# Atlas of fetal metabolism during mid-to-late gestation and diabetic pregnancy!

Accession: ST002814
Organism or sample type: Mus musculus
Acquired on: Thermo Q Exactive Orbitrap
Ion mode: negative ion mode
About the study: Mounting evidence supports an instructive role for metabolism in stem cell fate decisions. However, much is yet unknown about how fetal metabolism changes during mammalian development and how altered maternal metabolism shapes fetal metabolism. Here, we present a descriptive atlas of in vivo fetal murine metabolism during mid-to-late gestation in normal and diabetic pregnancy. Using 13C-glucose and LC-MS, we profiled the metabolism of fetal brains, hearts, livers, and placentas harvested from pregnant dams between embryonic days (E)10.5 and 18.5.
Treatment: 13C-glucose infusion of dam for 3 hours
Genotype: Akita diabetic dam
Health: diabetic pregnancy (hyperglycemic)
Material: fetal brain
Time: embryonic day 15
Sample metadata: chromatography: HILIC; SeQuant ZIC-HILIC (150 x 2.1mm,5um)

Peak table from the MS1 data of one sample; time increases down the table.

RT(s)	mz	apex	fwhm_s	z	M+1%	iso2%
594	423.038	9.5e4	22	-	-	-
594	443.013	9.2e4	16	-	-	-
594	618.105	7.6e4	13	-	-	-
594	620.121	5.8e4	13	-	-	-
594	303.024	5.8e4	22	-	-	-
594	135.011	5.6e4	50	-	-	-
594	810.074	4.6e4	13	-	-	-
594	303.134	4.5e4	16	-	-	-
594	130.532	4.4e4	9	-	-	-
594	832.052	4.4e4	13	-	-	-
594	545.146	4.2e4	13	-	-	-
594	263.040	3.7e4	22	-	-	-
594	182.995	3.7e4	48	-	-	-
594	415.518	3.4e4	13	-	-	-
594	653.150	3.3e4	16	-	-	-
594	182.979	3.0e4	32	-	-	-
594	129.041	2.5e4	16	-	-	-
594	443.094	2.3e4	13	-	-	-
594	108.036	2.2e4	13	-	-	-
594	514.167	2.0e4	13	-	-	-
594	235.044	2.0e4	16	-	-	-
594	152.925	1.7e4	44	-	-	-
594	156.028	1.7e4	19	-	-	-
594	145.012	1.5e4	16	-	-	-
597	402.008	2.5e5	19	1	9	-
597	492.082	6.1e4	13	-	-	-
597	187.994	6.0e4	22	-	-	-
597	475.084	4.2e4	13	-	-	-
597	495.107	4.1e4	19	-	-	-
597	200.054	3.1e4	16	-	-	-
597	158.942	3.1e4	19	-	-	-
597	262.961	2.5e4	25	-	-	-
597	444.099	2.5e4	13	-	-	-
597	282.960	2.3e4	16	-	-	-
597	75.770	2.2e4	16	-	-	-
597	156.941	1.7e4	16	-	-	-
597	201.946	1.4e4	32	-	-	-
597	161.007	1.3e4	42	-	-	-
600	330.021	2.3e5	19	1	8	-
600	168.979	1.0e5	16	-	-	-
600	182.954	8.1e4	60	-	-	-
600	338.064	6.0e4	19	-	-	-
600	233.977	5.1e4	13	-	-	-
600	505.073	4.9e4	16	-	-	-
600	309.971	3.6e4	13	-	-	-
600	149.007	2.4e4	29	-	-	-
600	259.011	2.4e4	19	-	-	-
600	105.934	2.0e4	173	-	-	-
600	195.006	2.0e4	13	-	-	-
600	116.927	1.7e4	13	-	-	-
600	129.998	1.4e4	494	-	-	-
604	313.002	9.4e4	39	-	-	-
604	168.005	6.2e4	13	-	-	-
604	358.042	5.2e4	19	-	-	-
604	184.950	2.7e4	66	-	-	-
604	140.070	2.7e4	77	-	-	-
604	312.005	2.7e4	29	-	-	-
604	303.143	2.6e4	22	-	-	-
604	618.534	1.8e4	23	-	-	-
604	144.028	1.7e4	19	-	-	-
604	797.132	1.4e4	16	-	-	-
607	611.088	1.1e5	20	-	-	-
607	96.958	9.6e4	19	-	-	-
607	271.055	8.3e4	13	-	-	-
607	824.143	7.9e4	13	1	27	-
607	200.984	6.8e4	26	-	-	-
607	655.105	6.4e4	23	1	31	-
607	380.012	6.2e4	20	-	-	-
607	318.092	4.3e4	29	-	-	-
607	611.073	3.5e4	16	-	-	-
607	184.933	3.1e4	54	-	-	-
607	623.121	2.5e4	13	-	-	-
607	184.059	2.4e4	55	-	-	-
607	611.285	2.4e4	13	-	-	-
607	853.205	1.9e4	13	-	-	-
607	622.124	1.8e4	16	-	-	-
607	210.006	1.6e4	29	-	-	-
607	126.029	1.6e4	341	-	-	-
607	100.986	1.5e4	13	-	-	-
607	199.096	1.2e4	478	-	-	-
610	917.214	1.5e5	13	2	91	-
610	333.026	9.6e4	16	2	30	-
610	393.076	9.0e4	16	-	-	-
610	569.548	6.9e4	23	2	64	-
610	928.205	6.8e4	13	2	73	-
610	649.093	6.7e4	23	1	50	35
610	966.202	6.3e4	16	2	94	-
610	639.099	5.5e4	13	2	55	-
610	152.786	4.8e4	20	-	-	-
610	822.227	4.6e4	23	1	36	-
610	334.024	4.4e4	20	-	-	-
610	203.041	3.8e4	16	-	-	-
610	977.192	3.8e4	13	2	81	-
610	182.896	3.7e4	51	-	-	-
610	205.033	3.4e4	23	-	-	-
610	671.050	3.2e4	13	-	-	-
610	304.059	3.0e4	16	-	-	-
610	875.624	2.9e4	13	2	71	-
610	70.348	2.9e4	16	-	-	-
610	152.532	2.9e4	16	-	-	-
